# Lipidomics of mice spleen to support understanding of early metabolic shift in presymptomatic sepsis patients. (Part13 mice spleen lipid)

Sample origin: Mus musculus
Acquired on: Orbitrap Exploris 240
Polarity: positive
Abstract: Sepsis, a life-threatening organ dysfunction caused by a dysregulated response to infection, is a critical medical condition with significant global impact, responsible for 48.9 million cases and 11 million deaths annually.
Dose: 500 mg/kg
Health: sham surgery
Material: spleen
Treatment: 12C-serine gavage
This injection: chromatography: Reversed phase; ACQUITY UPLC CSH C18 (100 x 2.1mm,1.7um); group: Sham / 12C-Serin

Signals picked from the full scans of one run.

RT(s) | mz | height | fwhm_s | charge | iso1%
60 | 568.340 | 5.9e6 | 4 | 1 | 33
60 | 718.531 | 2.3e6 | 5 | 1 | 36
61 | 790.552 | 2.8e6 | 4 | 1 | 48
61 | 674.505 | 2.6e6 | 6 | 1 | 36
62 | 630.479 | 2.8e6 | 5 | 1 | 35
62 | 746.526 | 4.8e6 | 4 | 1 | 42
62 | 526.293 | 2.7e6 | 3 | 1 | 31
63 | 544.340 | 2.2e7 | 4 | 1 | 31
63 | 702.500 | 7.4e6 | 3 | 1 | 36
63 | 586.453 | 3.6e6 | 5 | 1 | 31
64 | 542.426 | 3.4e6 | 5 | 1 | 31
64 | 297.082 | 2.5e7 | 4 | - | -
64 | 520.340 | 1.5e7 | 4 | 1 | 30
64 | 389.112 | 1.3e7 | 4 | 1 | 31
64 | 658.474 | 7.6e6 | 4 | 1 | 37
64 | 371.101 | 7.4e6 | 4 | 1 | 33
64 | 298.082 | 5.4e6 | 3 | - | -
64 | 411.094 | 5.3e6 | 4 | 1 | 30
64 | 427.068 | 4.1e6 | 4 | 1 | 33
64 | 299.078 | 3.2e6 | 4 | 1 | 17
64 | 225.043 | 2.8e6 | 4 | - | -
65 | 223.064 | 1.8e7 | 4 | - | -
65 | 299.062 | 1.1e7 | 4 | - | -
65 | 434.170 | 5.0e6 | 4 | 1 | 34
65 | 498.400 | 3.6e6 | 5 | 1 | 29
65 | 281.051 | 2.9e6 | 4 | - | -
65 | 224.062 | 2.5e6 | 4 | 1 | 9
65 | 300.061 | 2.3e6 | 4 | - | -
66 | 614.448 | 8.9e6 | 4 | 1 | 35
66 | 502.293 | 3.8e6 | 3 | 1 | 31
66 | 448.342 | 3.0e6 | 4 | 1 | 33
66 | 570.421 | 7.6e6 | 3 | 1 | 33
66 | 454.374 | 3.3e6 | 5 | 1 | 22
68 | 526.395 | 5.4e6 | 3 | 1 | 28
68 | 530.288 | 3.6e6 | 3 | 1 | 33
68 | 410.348 | 2.4e6 | 5 | 1 | 22
69 | 482.369 | 2.5e6 | 3 | 1 | 28
78 | 330.337 | 2.7e6 | 4 | 1 | 22
79 | 400.342 | 1.3e7 | 5 | 1 | 25
81 | 496.340 | 4.2e7 | 4 | 1 | 26
83 | 556.442 | 2.4e6 | 4 | 1 | 36
84 | 426.358 | 5.0e6 | 5 | 1 | 26
84 | 512.416 | 3.1e6 | 4 | 1 | 30
85 | 529.399 | 1.9e7 | 4 | 1 | 29
85 | 463.131 | 1.0e8 | 4 | 1 | 41
85 | 371.101 | 5.3e7 | 4 | 1 | 29
85 | 297.082 | 4.7e7 | 4 | - | -
85 | 223.064 | 3.8e7 | 4 | - | -
85 | 445.120 | 3.7e7 | 4 | 1 | 41
85 | 508.188 | 2.7e7 | 5 | 1 | 42
85 | 480.157 | 2.1e7 | 4 | 1 | 42
85 | 299.062 | 1.8e7 | 4 | - | -
85 | 485.113 | 1.2e7 | 4 | 1 | 41
85 | 298.082 | 9.8e6 | 4 | - | -
85 | 501.087 | 9.5e6 | 5 | 1 | 45
85 | 355.070 | 5.9e6 | 4 | 1 | 33
85 | 522.355 | 5.8e6 | 6 | 1 | 31
85 | 281.051 | 5.7e6 | 4 | - | -
85 | 299.078 | 5.5e6 | 4 | 1 | 17
85 | 224.062 | 4.6e6 | 4 | 1 | 8
85 | 225.060 | 3.7e6 | 4 | - | -
85 | 300.061 | 3.6e6 | 4 | - | -
85 | 301.058 | 2.4e6 | 4 | 1 | 22
85 | 429.089 | 2.2e6 | 4 | 1 | 38
86 | 522.204 | 4.4e6 | 4 | 1 | 40
86 | 225.043 | 4.3e6 | 4 | - | -
86 | 202.078 | 4.1e6 | 5 | 1 | 14
87 | 604.363 | 1.4e7 | 4 | 1 | 41
87 | 531.274 | 8.1e6 | 4 | 1 | 33
87 | 548.301 | 3.8e6 | 4 | 1 | 36
87 | 468.389 | 3.5e6 | 4 | 1 | 29
87 | 256.300 | 2.8e6 | 4 | - | -
89 | 424.363 | 3.3e6 | 4 | 1 | 23
109 | 382.368 | 3.0e6 | 4 | 1 | 25
110 | 358.368 | 5.5e6 | 4 | 1 | 25
112 | 428.374 | 4.6e6 | 5 | 1 | 30
114 | 408.293 | 2.4e6 | 4 | 1 | 28
115 | 524.371 | 1.9e7 | 5 | 1 | 30
120 | 298.347 | 5.8e6 | 5 | 1 | 23
120 | 445.120 | 4.7e6 | 5 | 1 | 38
121 | 554.176 | 3.0e8 | 5 | 1 | 50
121 | 371.101 | 2.6e8 | 5 | 1 | 30
121 | 537.149 | 7.3e7 | 5 | 1 | 46
121 | 519.139 | 2.4e7 | 5 | 1 | 48
121 | 355.070 | 2.1e7 | 4 | 1 | 26
121 | 223.064 | 1.2e7 | 5 | - | -
121 | 575.105 | 9.9e6 | 5 | 1 | 50
121 | 596.223 | 9.2e6 | 5 | 1 | 44
121 | 559.132 | 8.2e6 | 4 | 1 | 48
121 | 297.082 | 3.8e6 | 5 | 1 | 28
121 | 315.093 | 3.8e6 | 5 | 1 | 20
121 | 225.043 | 3.5e6 | 4 | - | -
121 | 299.062 | 3.3e6 | 5 | 1 | 17
121 | 375.094 | 2.9e6 | 5 | 1 | 19
121 | 482.324 | 2.9e6 | 5 | 1 | 31
121 | 582.207 | 5.3e7 | 5 | 1 | 51
121 | 202.078 | 1.3e7 | 3 | 1 | 10
121 | 568.192 | 2.7e6 | 5 | 1 | 41
121 | 203.086 | 2.4e6 | 3 | - | -
123 | 518.368 | 3.4e6 | 4 | 1 | 32
123 | 574.432 | 2.3e6 | 5 | 1 | 33
123 | 284.331 | 1.0e7 | 4 | 1 | 19
130 | 686.574 | 1.4e7 | 7 | 1 | 41
130 | 707.503 | 3.1e6 | 7 | 1 | 44
131 | 353.266 | 1.3e7 | 4 | 1 | 20
131 | 745.514 | 9.6e6 | 4 | 1 | 43
131 | 515.396 | 6.2e6 | 3 | 2 | 66
131 | 415.237 | 4.9e6 | 6 | 1 | 21
131 | 685.578 | 3.3e6 | 7 | - | -
131 | 713.512 | 3.0e6 | 5 | 1 | 39
131 | 313.274 | 2.6e6 | 5 | 1 | 18
132 | 691.530 | 1.2e7 | 7 | 1 | 40
132 | 690.533 | 2.8e6 | 7 | - | -
134 | 371.101 | 1.6e7 | 5 | 1 | 33
134 | 355.070 | 2.6e6 | 4 | 1 | 30
135 | 440.410 | 8.9e7 | 5 | 1 | 30
152 | 405.245 | 4.9e6 | 5 | - | -
152 | 406.251 | 4.3e6 | 4 | 1 | 27
175 | 649.124 | 1.1e7 | 5 | 1 | 56
175 | 355.070 | 9.5e6 | 5 | 1 | 31
175 | 670.242 | 7.9e6 | 6 | 1 | 55
175 | 633.150 | 6.0e6 | 5 | 1 | 62
175 | 389.112 | 5.1e6 | 5 | 1 | 27
175 | 225.061 | 4.3e6 | 5 | - | -
175 | 241.074 | 3.4e6 | 5 | - | -
176 | 628.195 | 6.6e8 | 5 | 1 | 60
176 | 371.101 | 6.2e7 | 5 | 1 | 32
176 | 223.064 | 4.5e7 | 5 | - | -
176 | 656.226 | 3.8e7 | 6 | 1 | 63
176 | 611.168 | 3.4e7 | 5 | 1 | 53
176 | 445.120 | 1.9e7 | 5 | 1 | 46
176 | 593.158 | 1.6e7 | 5 | 1 | 57
176 | 202.078 | 1.6e7 | 5 | 1 | 11
176 | 224.062 | 5.8e6 | 5 | 1 | 16
176 | 203.086 | 3.3e6 | 5 | - | -
176 | 225.043 | 2.6e6 | 5 | - | -
176 | 299.062 | 2.2e6 | 4 | - | -
177 | 642.210 | 2.5e6 | 5 | 1 | 56
177 | 684.257 | 3.2e6 | 4 | 1 | 56
182 | 588.418 | 2.4e6 | 5 | 1 | 41
182 | 747.592 | 2.3e6 | 3 | 1 | 41
189 | 381.298 | 4.5e7 | 3 | 1 | 22
189 | 742.637 | 1.6e7 | 5 | 1 | 46
189 | 747.592 | 1.1e7 | 6 | 1 | 44
189 | 801.576 | 9.1e6 | 4 | 1 | 50
189 | 557.443 | 7.9e6 | 3 | 2 | 75
189 | 739.606 | 7.9e6 | 3 | 1 | 43
189 | 443.268 | 3.7e6 | 6 | 1 | 24
189 | 736.597 | 3.5e6 | 3 | 2 | 86
189 | 763.565 | 3.1e6 | 6 | 1 | 47
189 | 341.305 | 3.1e6 | 4 | 1 | 26
189 | 769.575 | 2.5e6 | 5 | 1 | 48
189 | 746.595 | 2.5e6 | 7 | - | -
189 | 791.548 | 2.3e6 | 3 | 1 | 42
190 | 741.640 | 3.2e6 | 5 | - | -
190 | 359.316 | 3.1e6 | 4 | 1 | 27
190 | 770.536 | 2.2e6 | 5 | 1 | 53
192 | 614.143 | 3.3e6 | 4 | 1 | 54
192 | 798.700 | 2.1e6 | 3 | 1 | 46
194 | 445.120 | 2.8e7 | 4 | 1 | 41
194 | 522.204 | 2.3e7 | 3 | 1 | 46
196 | 554.176 | 5.1e6 | 3 | 1 | 48
196 | 519.139 | 3.1e6 | 4 | 1 | 50
197 | 468.441 | 5.1e7 | 4 | 1 | 32
200 | 371.316 | 5.3e7 | 3 | 1 | 25
200 | 393.298 | 2.4e7 | 3 | 1 | 23
200 | 444.405 | 9.9e6 | 3 | 1 | 31
200 | 259.190 | 7.8e6 | 3 | 1 | 13
200 | 430.389 | 7.1e6 | 3 | 1 | 28
200 | 763.606 | 5.9e6 | 3 | 1 | 43
200 | 409.272 | 5.7e6 | 3 | 1 | 26
200 | 416.373 | 1.3e7 | 4 | 1 | 26
206 | 371.101 | 7.2e6 | 4 | 1 | 31
206 | 478.178 | 5.9e6 | 4 | 1 | 43
207 | 723.588 | 6.3e6 | 4 | 1 | 46
207 | 362.298 | 5.6e6 | 4 | 2 | 46
208 | 630.172 | 4.0e6 | 3 | 1 | 60
214 | 546.407 | 2.5e6 | 4 | 1 | 40
215 | 538.145 | 2.0e7 | 3 | 1 | 49
215 | 521.118 | 1.7e7 | 4 | 1 | 47
218 | 723.588 | 3.9e6 | 4 | 1 | 48
222 | 532.391 | 2.4e7 | 4 | 1 | 34
222 | 459.302 | 7.2e6 | 4 | 1 | 31
222 | 476.329 | 6.7e6 | 4 | 1 | 31
222 | 504.360 | 5.8e6 | 3 | 1 | 36
222 | 518.376 | 2.9e6 | 3 | 1 | 36
224 | 540.426 | 2.1e7 | 4 | 1 | 35
224 | 716.229 | 2.7e6 | 5 | - | -
225 | 702.214 | 1.1e9 | 4 | 1 | 66
225 | 730.245 | 4.2e7 | 5 | 1 | 67
225 | 202.078 | 2.3e7 | 3 | 1 | 12
225 | 667.177 | 1.8e7 | 4 | 1 | 64
225 | 445.120 | 1.7e7 | 4 | 1 | 42
225 | 685.187 | 1.4e7 | 4 | 1 | 49
225 | 371.101 | 1.2e7 | 4 | 1 | 31
225 | 223.064 | 7.6e6 | 4 | - | -
225 | 315.093 | 7.0e6 | 3 | 1 | 21
225 | 355.070 | 5.7e6 | 3 | 1 | 31
225 | 429.089 | 4.3e6 | 4 | - | -
225 | 463.130 | 3.9e6 | 4 | 1 | 33
225 | 297.082 | 3.7e6 | 5 | - | -
225 | 359.028 | 3.0e6 | 4 | - | -
225 | 299.062 | 2.9e6 | 4 | - | -
225 | 430.090 | 2.3e6 | 3 | - | -
226 | 758.276 | 1.7e7 | 5 | 1 | 65
226 | 723.142 | 1.4e7 | 5 | 1 | 57
226 | 744.261 | 1.1e7 | 5 | 1 | 68
226 | 707.169 | 6.6e6 | 5 | 1 | 70
226 | 203.086 | 4.0e6 | 4 | - | -
226 | 225.043 | 2.5e6 | 3 | - | -
226 | 593.158 | 9.4e6 | 5 | 1 | 59
227 | 628.194 | 4.1e6 | 5 | 1 | 54
228 | 656.226 | 2.2e6 | 4 | 1 | 51
231 | 572.422 | 2.3e6 | 6 | 1 | 41
235 | 338.342 | 1.1e7 | 3 | 1 | 24
235 | 675.676 | 5.6e6 | 3 | 1 | 49
236 | 340.394 | 2.7e6 | 4 | 1 | 28
237 | 688.162 | 2.4e6 | 5 | 1 | 59
247 | 667.177 | 5.3e6 | 4 | 1 | 62
249 | 596.223 | 7.1e7 | 4 | 1 | 55
249 | 519.139 | 1.0e7 | 4 | 1 | 49
249 | 624.255 | 2.8e6 | 4 | 1 | 47
251 | 503.887 | 3.4e6 | 5 | 2 | 63
261 | 762.180 | 1.3e7 | 7 | 1 | 72
261 | 726.531 | 2.3e6 | 4 | 1 | 48
267 | 371.101 | 3.5e6 | 5 | 1 | 30
268 | 552.197 | 1.7e7 | 5 | 1 | 53
271 | 801.552 | 7.1e6 | 5 | 1 | 55
271 | 822.482 | 5.2e6 | 5 | 1 | 57
271 | 829.584 | 3.3e6 | 4 | 1 | 54
273 | 751.620 | 3.1e6 | 5 | 1 | 55
273 | 376.313 | 2.8e6 | 5 | 2 | 48
274 | 612.164 | 3.9e7 | 4 | 1 | 58
276 | 554.442 | 3.9e6 | 5 | 1 | 34
283 | 552.197 | 5.7e6 | 4 | 1 | 50
285 | 299.062 | 3.1e6 | 5 | - | -
285 | 445.120 | 2.7e6 | 6 | 1 | 47
286 | 776.232 | 9.6e8 | 5 | 1 | 73
286 | 804.264 | 4.2e7 | 5 | 1 | 76
286 | 202.078 | 2.0e7 | 5 | 1 | 12
286 | 741.195 | 1.3e7 | 5 | 1 | 65
286 | 818.281 | 9.7e6 | 6 | 1 | 73
286 | 371.101 | 4.1e6 | 5 | 1 | 31
286 | 355.070 | 3.9e6 | 5 | 1 | 30
286 | 203.086 | 3.5e6 | 6 | - | -
287 | 832.295 | 2.2e7 | 5 | 1 | 79
287 | 797.161 | 9.0e6 | 5 | 1 | 74
287 | 781.187 | 3.9e6 | 5 | 1 | 71
287 | 777.160 | 3.9e6 | 6 | - | -
287 | 803.244 | 2.9e6 | 5 | - | -
287 | 790.248 | 2.6e6 | 4 | 1 | 54
287 | 359.028 | 2.1e6 | 4 | - | -
288 | 670.468 | 1.4e7 | 5 | 1 | 44
288 | 653.441 | 2.2e6 | 3 | 1 | 36
289 | 726.530 | 1.7e7 | 5 | 1 | 45
289 | 698.499 | 2.2e6 | 4 | 1 | 63
292 | 751.620 | 2.2e6 | 5 | 1 | 43
296 | 762.180 | 2.1e7 | 5 | 1 | 72
301 | 568.457 | 1.0e7 | 5 | 1 | 37
316 | 686.182 | 2.3e6 | 5 | 1 | 64
318 | 762.180 | 1.9e7 | 5 | 1 | 70
318 | 790.212 | 4.6e6 | 6 | 1 | 69
323 | 854.569 | 3.9e6 | 7 | 1 | 56
325 | 670.242 | 8.4e7 | 5 | 1 | 64
326 | 698.274 | 3.5e6 | 5 | 1 | 59
326 | 593.158 | 2.5e6 | 5 | 1 | 57
332 | 876.560 | 2.4e6 | 5 | 1 | 50
333 | 754.538 | 2.5e6 | 7 | 1 | 49
333 | 762.180 | 3.7e6 | 5 | 1 | 72
333 | 790.212 | 2.2e6 | 5 | 1 | 75
344 | 830.569 | 7.0e6 | 11 | 1 | 56
345 | 780.554 | 1.0e7 | 7 | 1 | 48
345 | 686.182 | 2.6e7 | 5 | 1 | 65
345 | 742.245 | 2.9e6 | 5 | 1 | 70
346 | 730.538 | 5.3e6 | 8 | 1 | 47
350 | 912.197 | 3.6e6 | 7 | 1 | 77
353 | 626.215 | 2.6e7 | 5 | 1 | 62
359 | 756.554 | 1.2e7 | 12 | 1 | 47
359 | 762.180 | 3.4e6 | 6 | 1 | 72
366 | 806.569 | 3.8e7 | 7 | 1 | 52
366 | 780.554 | 4.4e6 | 7 | 1 | 46
366 | 702.214 | 3.6e6 | 6 | 1 | 67
366 | 788.522 | 2.5e6 | 7 | 1 | 48
369 | 878.283 | 4.0e7 | 7 | 1 | 84
369 | 815.213 | 4.7e6 | 6 | - | -
369 | 817.213 | 3.4e6 | 7 | 1 | 52
370 | 850.251 | 5.9e8 | 7 | 1 | 79
370 | 202.078 | 1.1e7 | 7 | 1 | 15
370 | 871.180 | 5.6e6 | 7 | 1 | 76
370 | 816.214 | 4.0e6 | 6 | - | -
370 | 355.070 | 2.7e6 | 7 | - | -
371 | 906.314 | 1.7e7 | 7 | 1 | 84
371 | 892.300 | 6.9e6 | 7 | 1 | 89
371 | 299.062 | 2.5e6 | 6 | - | -
371 | 851.335 | 2.2e6 | 5 | - | -
375 | 626.216 | 3.6e6 | 6 | 1 | 56
378 | 595.137 | 3.7e6 | 7 | 1 | 55
378 | 723.143 | 2.5e6 | 7 | 1 | 64
379 | 702.214 | 1.7e7 | 7 | 1 | 64
379 | 685.187 | 4.6e6 | 7 | 1 | 66
379 | 730.245 | 6.8e6 | 7 | 1 | 59
381 | 836.199 | 2.7e6 | 7 | 1 | 78
381 | 782.569 | 2.3e7 | 8 | 1 | 47
381 | 754.562 | 1.0e7 | 7 | 1 | 53
381 | 698.499 | 9.0e6 | 6 | 1 | 47
392 | 730.245 | 2.1e7 | 8 | 1 | 68
392 | 744.260 | 6.9e6 | 8 | 1 | 68
392 | 723.143 | 6.8e6 | 7 | 1 | 69
393 | 707.169 | 8.1e6 | 7 | 1 | 61
393 | 685.187 | 3.6e6 | 7 | - | -
393 | 687.186 | 2.3e6 | 7 | 1 | 42
394 | 702.214 | 8.0e7 | 7 | 1 | 65
394 | 595.137 | 1.4e7 | 7 | 1 | 57
394 | 667.177 | 7.4e6 | 7 | 1 | 61
394 | 686.187 | 3.0e6 | 7 | - | -
396 | 764.520 | 5.0e6 | 11 | 1 | 48
397 | 759.588 | 7.5e6 | 5 | 1 | 41
397 | 832.585 | 7.1e6 | 10 | 1 | 52
397 | 570.547 | 3.3e6 | 5 | 1 | 40
397 | 794.570 | 2.9e6 | 7 | 1 | 48
397 | 742.562 | 2.2e6 | 6 | 1 | 47
398 | 756.554 | 1.3e7 | 7 | 1 | 49
398 | 882.601 | 3.5e6 | 6 | 1 | 57
398 | 816.590 | 3.2e6 | 7 | 1 | 53
398 | 744.554 | 1.2e7 | 7 | 1 | 46
398 | 790.537 | 4.1e6 | 5 | 1 | 45
398 | 369.352 | 3.6e6 | 10 | 1 | 32
401 | 762.507 | 2.4e6 | 7 | 1 | 43
401 | 766.574 | 5.1e6 | 7 | 1 | 49
402 | 703.575 | 2.5e8 | 6 | 1 | 43
402 | 202.078 | 2.5e6 | 18 | - | -
404 | 725.557 | 6.9e6 | 7 | 1 | 44
407 | 828.551 | 2.7e6 | 8 | 1 | 55
409 | 806.569 | 6.3e7 | 9 | 1 | 52
414 | 706.538 | 2.9e7 | 8 | 1 | 42
420 | 738.647 | 6.4e6 | 9 | 1 | 45
422 | 832.585 | 9.6e6 | 10 | 1 | 53
423 | 836.544 | 1.2e7 | 8 | 1 | 52
425 | 792.590 | 6.4e6 | 9 | 1 | 51
426 | 858.601 | 4.5e6 | 8 | 1 | 56
430 | 744.260 | 7.1e7 | 7 | 1 | 68
430 | 732.554 | 7.0e7 | 18 | 1 | 44
432 | 772.292 | 3.4e6 | 7 | 1 | 70
433 | 536.165 | 1.1e7 | 7 | 1 | 50
436 | 754.536 | 2.6e6 | 18 | 1 | 54
436 | 887.564 | 7.1e6 | 7 | 1 | 58
436 | 909.546 | 2.1e6 | 7 | 1 | 58
437 | 904.591 | 3.4e7 | 7 | 1 | 51
437 | 627.535 | 4.4e6 | 7 | 1 | 57
438 | 858.600 | 4.4e6 | 8 | 1 | 48
438 | 806.559 | 3.7e6 | 9 | - | -
439 | 782.569 | 6.8e8 | 8 | 1 | 49
439 | 202.078 | 6.9e6 | 8 | - | -
440 | 764.523 | 3.3e7 | 7 | 1 | 52
440 | 804.551 | 2.6e7 | 8 | 1 | 50
440 | 820.525 | 7.4e6 | 8 | 1 | 49
442 | 768.591 | 2.2e6 | 8 | 1 | 54
445 | 748.527 | 3.7e6 | 8 | 1 | 49
451 | 760.201 | 1.4e7 | 7 | 1 | 71
451 | 705.591 | 6.8e6 | 8 | 1 | 41
451 | 908.293 | 3.3e6 | 7 | 1 | 91
451 | 894.277 | 2.5e6 | 7 | - | -
451 | 895.278 | 2.3e6 | 7 | 1 | 69
451 | 817.193 | 2.1e6 | 7 | - | -
452 | 852.230 | 1.7e7 | 7 | 1 | 76
452 | 880.262 | 5.4e6 | 7 | 1 | 84
453 | 808.585 | 1.4e8 | 10 | 1 | 50
453 | 790.538 | 1.3e7 | 9 | 1 | 50
453 | 830.567 | 6.5e6 | 10 | 1 | 52
454 | 812.544 | 2.0e7 | 9 | 1 | 50
454 | 722.554 | 2.4e6 | 7 | 1 | 41
455 | 700.573 | 2.7e6 | 7 | 1 | 55
457 | 758.569 | 5.3e8 | 9 | 1 | 47
458 | 780.551 | 2.3e7 | 9 | 1 | 44
458 | 796.525 | 5.8e6 | 9 | 1 | 46
458 | 790.576 | 3.6e6 | 7 | 1 | 44
459 | 776.232 | 1.8e7 | 8 | 1 | 72
459 | 741.195 | 1.1e7 | 7 | 1 | 75
459 | 838.559 | 4.6e6 | 9 | 1 | 54
459 | 669.155 | 2.1e6 | 7 | - | -
459 | 804.264 | 5.7e6 | 7 | 1 | 80
459 | 202.078 | 5.1e6 | 11 | 1 | 9
461 | 779.231 | 5.9e6 | 7 | 1 | 42
461 | 818.278 | 2.3e6 | 7 | 1 | 75
470 | 700.234 | 2.4e7 | 8 | 1 | 67
471 | 788.544 | 5.2e6 | 9 | 1 | 46
472 | 784.585 | 8.6e7 | 10 | 1 | 49
472 | 806.567 | 5.0e6 | 8 | 1 | 47
473 | 834.601 | 2.1e7 | 8 | 1 | 51
474 | 740.523 | 2.9e7 | 8 | 1 | 47
476 | 720.554 | 1.4e7 | 10 | 1 | 45
481 | 792.591 | 8.0e6 | 10 | 1 | 47
481 | 952.301 | 3.3e7 | 7 | 1 | 94
483 | 966.317 | 6.3e6 | 9 | 1 | 90
483 | 924.270 | 4.4e8 | 8 | 1 | 88
483 | 945.199 | 3.5e6 | 8 | 1 | 91
483 | 925.149 | 2.8e6 | 7 | 1 | 92
483 | 815.214 | 2.2e6 | 7 | 1 | 70
485 | 980.333 | 1.7e7 | 7 | 1 | 83
485 | 202.078 | 7.0e6 | 9 | - | -
